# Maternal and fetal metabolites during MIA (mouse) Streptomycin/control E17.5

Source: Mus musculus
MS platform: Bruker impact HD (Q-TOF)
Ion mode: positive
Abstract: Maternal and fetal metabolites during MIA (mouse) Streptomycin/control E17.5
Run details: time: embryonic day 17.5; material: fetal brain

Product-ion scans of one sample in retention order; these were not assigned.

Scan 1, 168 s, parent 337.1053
165.0718:7 223.0597:9 238.1081:11 267.0742:8 268.0057:8 302.1168:13 312.8449:7 313.0680:9 316.0345:8 320.1804:7 327.9374:10 335.1668:7 335.2131:15 337.1070:100

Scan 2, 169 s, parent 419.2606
84.0800:9 166.0879:12 196.0233:6 294.7625:7 349.0035:11 365.3685:8 384.2562:7 385.9944:7 395.7504:11 401.7426:8 410.7534:8 411.2615:10 412.2738:8 419.2599:100

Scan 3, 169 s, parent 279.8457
84.0819:28 85.0935:10 114.9335:15 169.9366:11 170.9978:12 175.0132:13 223.0608:13 252.1003:20 252.1257:15 258.1143:18 263.2034:11 270.0790:13 278.1190:13 279.8458:100

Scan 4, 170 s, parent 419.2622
159.1119:15 185.0626:16 216.1068:13 281.1128:15 291.1498:14 339.6711:14 352.9902:21 357.0554:15 386.1362:13 386.7351:15 408.9390:18 410.7405:26 417.2097:18 419.2604:100

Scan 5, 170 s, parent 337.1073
107.0040:8 123.1176:9 129.1326:9 139.0150:7 150.0375:8 220.0459:9 274.1862:13 281.8127:10 306.9350:8 319.2004:9 328.9008:7 335.1362:7 335.2239:9 337.1048:100

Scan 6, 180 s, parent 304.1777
113.0609:100 114.0649:10 122.0842:4 134.1129:2 175.9739:2 234.1180:2 251.0752:2 261.0919:2 287.1483:3 302.2746:4 302.3095:3

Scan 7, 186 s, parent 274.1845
86.9892:4 88.0350:4 101.0407:5 109.0982:7 170.1950:17 195.0692:6 204.0230:4 213.1638:4 229.1152:6 229.9205:4 249.1884:4 254.2321:4 255.1505:5 274.1830:100

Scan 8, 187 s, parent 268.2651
86.0597:9 135.1051:7 150.0961:7 158.0983:8 168.9782:7 174.1288:9 189.0708:7 203.0981:8 205.1231:6 219.0907:7 224.2428:7 251.1283:6 258.1351:8 268.2644:100

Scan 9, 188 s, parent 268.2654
86.0504:10 165.1632:7 174.1134:8 184.9336:7 209.0753:9 227.1260:5 242.1856:4 247.0560:9 252.9809:8 253.0821:4 253.2122:5 256.0823:6 268.2635:100

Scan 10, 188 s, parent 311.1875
83.0818:12 95.0021:15 133.0625:14 153.0558:52 191.1084:34 209.1191:100 210.1225:20 237.1107:59 255.1218:31 293.1776:28 294.1806:14 309.1153:17 309.1917:16 309.3036:14

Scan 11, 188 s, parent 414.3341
84.0801:19 119.0896:18 129.0999:24 130.0900:27 172.0465:15 186.1234:19 187.1056:14 204.1342:19 211.1228:13 240.2437:18 288.2909:16 312.0086:17 331.2036:16 414.3291:100

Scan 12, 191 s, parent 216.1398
84.0403:3 95.0822:7 133.0224:4 135.9234:4 158.0940:3 173.0866:3 187.1105:3 187.1326:5 193.0039:3 199.0483:3 203.1372:3 205.0781:3 207.0371:3 216.1399:100

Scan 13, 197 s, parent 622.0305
240.1243:4 264.9336:4 266.9243:4 283.9615:4 286.2772:5 328.9976:4 330.8477:4 331.9499:6 372.9842:4 393.9794:4 477.9965:4 540.0100:13 558.0292:4 622.0298:100

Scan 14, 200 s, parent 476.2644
87.0457:4 91.0539:3 107.0867:3 119.0868:100 120.0879:7 135.0816:37 136.0798:5 281.1425:9 282.1506:5 415.2103:81 416.1708:4 416.2159:22 434.1860:8 476.2679:21

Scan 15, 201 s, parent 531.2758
118.0875:4 119.0863:100 120.0898:8 133.0651:11 135.0817:5 263.1290:12 264.1329:2 307.1207:3 397.2029:6 411.1818:4 531.2759:23

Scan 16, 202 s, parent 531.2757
111.0445:2 118.0876:4 119.0863:100 120.0892:11 133.0658:14 135.0820:5 263.1300:14 264.1318:3 307.1204:3 397.2006:9 411.1828:3 531.2742:25

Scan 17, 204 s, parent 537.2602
119.0861:100 123.0348:8 123.0570:64 124.0544:6 133.0980:5 135.0804:23 147.0672:8 184.0760:6 281.1388:11 295.1193:12 415.2122:70 416.2149:19 437.2027:15 446.7009:6

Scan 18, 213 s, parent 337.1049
84.0781:7 95.0849:9 126.0227:47 127.0292:9 134.0777:7 222.9837:9 225.1637:8 229.0166:10 285.1464:8 294.8983:8 296.6861:9 315.1205:7 335.2169:13 337.1037:100

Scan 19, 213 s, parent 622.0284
204.9759:4 212.9167:5 245.9415:4 287.9490:5 289.9445:4 290.9311:4 331.9598:5 343.1668:3 361.2766:13 362.2748:4 413.9777:3 478.0047:4 558.0192:3 622.0325:100

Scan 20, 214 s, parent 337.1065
84.9609:9 108.0114:8 126.0243:54 166.8700:10 185.1415:11 190.1691:9 225.1078:11 227.9849:9 266.2742:9 272.8718:9 289.2232:9 320.1693:10 335.1585:15 337.1056:100

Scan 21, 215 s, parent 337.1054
92.0362:6 99.1105:6 105.0506:7 126.0219:32 163.0043:6 177.1638:6 197.9114:8 203.0226:5 217.0930:7 254.0516:9 254.9110:6 255.1499:5 328.0289:6 337.1055:100

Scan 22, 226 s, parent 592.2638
195.0032:23 207.9986:24 228.9845:14 274.0851:16 284.2992:14 367.1862:16 385.2760:29 487.2240:15 503.2173:27 505.2427:30 540.1907:14 548.7415:14 590.3208:19 592.2618:100

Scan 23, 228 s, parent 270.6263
84.0887:54 105.0707:46 136.9309:41 160.1217:46 170.1092:41 172.9522:86 210.9682:70 214.1619:51 215.2736:46 228.9850:100 242.1550:57 242.2043:52 254.2480:43 254.2854:90

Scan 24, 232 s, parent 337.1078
104.1055:8 136.9355:7 173.0971:9 184.0627:10 209.1202:8 240.1050:10 253.1149:8 292.1531:9 301.1349:9 302.1524:10 309.8924:8 313.1679:8 318.1429:10 337.1053:100

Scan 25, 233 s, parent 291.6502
79.0555:35 121.0987:35 136.9305:40 139.0332:28 158.0445:29 159.0535:36 184.0742:100 190.9605:27 191.1125:34 210.9599:38 240.1074:32 262.1213:30 267.9872:31 280.0131:33

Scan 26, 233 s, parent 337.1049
95.0877:11 104.1075:7 110.9787:9 131.0817:7 136.9342:7 159.1106:7 172.0305:7 184.0732:11 187.1113:7 195.1473:8 213.9890:7 228.9745:8 335.0993:7 337.1048:100

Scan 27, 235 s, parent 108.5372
86.0070:25 87.0057:100 88.0076:27 96.0107:24 97.0313:25

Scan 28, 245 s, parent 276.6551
88.8985:64 104.0962:44 104.1082:90 125.0019:47 139.0245:40 163.0196:39 184.0742:54 198.9711:68 214.9485:39 228.9822:100 240.9628:43 256.0068:51 274.8973:47 275.0209:42

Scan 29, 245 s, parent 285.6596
124.9972:27 131.0802:42 162.9420:48 181.9631:35 184.0739:100 185.0766:34 240.0278:28 259.7350:27 267.8238:30 271.2241:34 276.8813:53 277.0220:29 277.1559:43 284.1571:51

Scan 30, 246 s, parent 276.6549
104.0989:68 172.9514:52 178.0552:73 181.0334:80 198.9614:93 216.9752:100 219.9731:70 224.0532:50 226.0638:57 230.9876:52 233.1343:61 245.0316:52 254.9974:52 268.1559:70
